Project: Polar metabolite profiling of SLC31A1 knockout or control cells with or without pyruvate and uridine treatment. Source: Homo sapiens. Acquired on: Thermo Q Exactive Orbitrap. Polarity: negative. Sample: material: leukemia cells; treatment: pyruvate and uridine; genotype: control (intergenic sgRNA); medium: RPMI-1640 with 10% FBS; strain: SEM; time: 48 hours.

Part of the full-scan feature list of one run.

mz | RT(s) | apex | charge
159.030 | 631 | 8.7e4 | -
395.064 | 631 | 7.7e4 | -
336.058 | 631 | 7.0e4 | -
272.041 | 631 | 7.0e4 | -
338.074 | 633 | 1.3e5 | -
135.023 | 633 | 8.3e5 | -
273.025 | 633 | 3.3e5 | -
579.102 | 633 | 1.8e5 | -
153.992 | 633 | 1.3e5 | -
84.009 | 633 | 9.0e4 | -
99.009 | 634 | 1.0e6 | -
134.986 | 634 | 3.6e5 | -
423.053 | 634 | 2.8e5 | -
135.038 | 634 | 1.8e5 | -
452.993 | 634 | 1.5e5 | -
493.063 | 634 | 1.4e5 | -
266.088 | 634 | 1.2e5 | -
199.170 | 634 | 1.2e5 | -
357.047 | 634 | 8.0e4 | -
422.977 | 636 | 2.3e5 | -
422.794 | 636 | 9.2e4 | -
261.025 | 636 | 7.3e5 | -
247.046 | 636 | 6.0e5 | 1
135.021 | 636 | 3.0e5 | -
135.019 | 636 | 2.3e5 | -
236.998 | 636 | 1.0e5 | -
130.014 | 636 | 1.0e5 | -
262.057 | 636 | 9.9e4 | -
531.084 | 636 | 8.9e4 | -
328.938 | 636 | 8.8e4 | -
386.016 | 636 | 7.9e4 | -
438.982 | 637 | 2.6e5 | 1
422.964 | 637 | 2.5e5 | 1
423.070 | 637 | 2.3e5 | -
422.946 | 637 | 9.7e4 | -
88.988 | 637 | 1.1e6 | -
134.987 | 637 | 7.7e5 | -
135.037 | 637 | 6.0e5 | -
157.012 | 637 | 3.7e5 | -
467.085 | 637 | 2.5e5 | 1
197.977 | 637 | 2.1e5 | -
135.044 | 637 | 1.7e5 | -
437.006 | 637 | 1.7e5 | -
459.001 | 637 | 1.5e5 | -
647.006 | 637 | 1.2e5 | -
317.052 | 637 | 1.2e5 | -
237.025 | 637 | 8.0e4 | -
237.062 | 637 | 7.6e4 | -
437.019 | 639 | 1.5e6 | 1
217.035 | 639 | 1.4e6 | 1
279.053 | 639 | 4.1e5 | -
72.993 | 639 | 4.0e5 | -
332.063 | 639 | 3.1e5 | -
74.001 | 639 | 1.8e5 | -
166.015 | 639 | 1.8e5 | -
228.984 | 639 | 1.0e5 | -
142.051 | 639 | 8.9e4 | -
150.002 | 639 | 8.1e4 | -
399.058 | 639 | 7.5e4 | -
336.058 | 639 | 6.9e4 | -
135.035 | 640 | 1.5e6 | -
135.071 | 640 | 7.8e5 | -
228.997 | 640 | 5.5e5 | -
135.039 | 640 | 3.0e5 | -
207.025 | 640 | 2.9e5 | -
424.055 | 640 | 1.9e5 | -
207.094 | 640 | 1.3e5 | -
197.009 | 640 | 1.3e5 | -
312.065 | 640 | 1.3e5 | -
149.046 | 640 | 1.2e5 | -
423.253 | 640 | 1.2e5 | -
262.028 | 640 | 1.2e5 | -
198.061 | 640 | 1.0e5 | -
101.005 | 640 | 9.6e4 | -
105.757 | 640 | 9.4e4 | -
182.997 | 640 | 8.8e4 | -
363.057 | 640 | 8.0e4 | -
378.037 | 642 | 1.0e6 | -
456.993 | 642 | 9.4e5 | 1
307.048 | 642 | 5.6e5 | 1
350.042 | 642 | 1.8e5 | -
534.968 | 642 | 1.6e5 | 1
99.009 | 642 | 1.3e6 | -
112.988 | 642 | 5.1e5 | -
365.085 | 642 | 3.1e5 | 1
567.054 | 642 | 2.2e5 | -
195.051 | 642 | 1.9e5 | -
154.003 | 642 | 1.7e5 | -
306.052 | 642 | 1.5e5 | -
368.009 | 642 | 1.5e5 | -
135.012 | 642 | 1.3e5 | -
113.036 | 642 | 1.0e5 | -
128.007 | 642 | 8.9e4 | -
172.025 | 642 | 7.8e4 | -
336.046 | 642 | 7.2e4 | -
535.037 | 642 | 7.0e4 | -
311.062 | 644 | 8.3e5 | -
134.989 | 644 | 5.9e5 | -
445.063 | 644 | 1.3e5 | 1
795.056 | 644 | 1.3e5 | -
